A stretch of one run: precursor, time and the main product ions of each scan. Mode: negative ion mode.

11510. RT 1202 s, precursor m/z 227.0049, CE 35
59.013 999,
79.069 46,
148.973 148,
166.983 196

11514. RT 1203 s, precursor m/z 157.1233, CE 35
59.013 999

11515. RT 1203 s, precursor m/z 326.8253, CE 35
65.096 778,
76.971 700,
134.047 999,
272.240 967,
280.850 721

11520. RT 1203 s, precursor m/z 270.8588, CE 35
59.013 999,
126.946 779,
127.897 677,
207.149 674,
269.064 716

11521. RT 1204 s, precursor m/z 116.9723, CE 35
59.013 999,
70.031 417,
99.925 815,
106.858 502,
108.868 451

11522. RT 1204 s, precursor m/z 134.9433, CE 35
53.032 411,
59.013 999,
83.116 409,
99.925 967,
119.873 445

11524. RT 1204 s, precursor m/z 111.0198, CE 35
68.294 476,
68.723 494,
73.991 451,
74.193 445,
79.194 458,
107.233 519,
111.019 999

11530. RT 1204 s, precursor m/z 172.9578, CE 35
65.009 289,
67.091 264,
105.020 277,
118.001 290,
154.947 999

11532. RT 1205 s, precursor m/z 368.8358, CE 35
50.924 564,
59.014 758,
72.040 582,
82.929 645,
98.921 564,
132.946 999,
311.275 597

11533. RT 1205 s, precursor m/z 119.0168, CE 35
59.014 999

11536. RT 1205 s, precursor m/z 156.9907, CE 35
59.014 999

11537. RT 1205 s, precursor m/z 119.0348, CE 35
59.014 999

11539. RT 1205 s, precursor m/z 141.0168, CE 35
59.013 999

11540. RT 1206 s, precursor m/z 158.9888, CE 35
59.013 999,
60.993 63,
61.018 34

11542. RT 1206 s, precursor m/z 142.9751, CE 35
59.014 999,
80.916 57

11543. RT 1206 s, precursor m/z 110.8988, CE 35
51.909 935,
66.119 887,
67.205 977,
71.272 893,
73.190 927,
83.118 999

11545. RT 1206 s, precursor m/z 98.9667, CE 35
59.013 483,
60.993 999,
87.501 177

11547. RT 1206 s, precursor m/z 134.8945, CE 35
59.013 294,
86.948 134,
99.925 364,
134.894 999

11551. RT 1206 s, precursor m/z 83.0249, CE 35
50.999 847,
75.799 872,
75.809 840,
78.229 889,
83.024 999

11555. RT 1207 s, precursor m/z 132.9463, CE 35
59.014 999,
65.016 154,
65.592 184,
70.720 141,
92.763 146,
115.919 194,
116.316 144,
122.462 192,
129.619 145

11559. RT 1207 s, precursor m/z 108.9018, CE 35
59.449 880,
65.098 879,
70.266 859,
74.635 999

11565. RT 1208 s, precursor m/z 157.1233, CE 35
59.014 999

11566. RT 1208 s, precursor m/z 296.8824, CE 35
50.060 91,
59.013 999,
183.012 278,
288.865 106

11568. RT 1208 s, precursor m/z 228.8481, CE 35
53.050 336,
59.013 999,
73.973 341,
92.928 489,
94.054 331,
134.077 347,
140.856 378,
149.985 427,
149.991 410,
149.997 438,
215.972 380

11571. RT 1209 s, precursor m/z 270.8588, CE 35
59.013 999,
67.941 529,
69.960 596,
75.971 576,
106.108 570,
124.925 603,
125.026 609,
136.057 580,
146.138 558

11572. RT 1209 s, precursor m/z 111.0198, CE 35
55.082 378,
69.007 646,
69.995 429,
99.003 439,
111.019 999

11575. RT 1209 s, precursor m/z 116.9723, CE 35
59.013 999,
73.029 430,
99.925 713

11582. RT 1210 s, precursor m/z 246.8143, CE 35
108.901 999,
175.076 509,
192.022 243,
242.821 237

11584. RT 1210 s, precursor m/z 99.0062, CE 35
57.998 202,
59.013 468,
60.993 999,
76.083 225

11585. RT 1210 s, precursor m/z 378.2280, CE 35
59.013 999,
76.084 559,
92.928 600,
94.896 452,
108.902 757,
149.997 847,
220.176 526,
321.765 602

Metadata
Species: Vibrio cholerae
MS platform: Thermo Fusion Orbitrap
Study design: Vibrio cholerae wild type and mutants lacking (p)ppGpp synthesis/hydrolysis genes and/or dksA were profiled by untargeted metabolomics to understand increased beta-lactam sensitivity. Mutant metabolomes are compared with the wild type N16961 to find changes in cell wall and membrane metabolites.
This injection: material: bacterial cells; method: hilic neg; strain: N16961 background; factor: mutanat; sample source: Bacterial origin
Project: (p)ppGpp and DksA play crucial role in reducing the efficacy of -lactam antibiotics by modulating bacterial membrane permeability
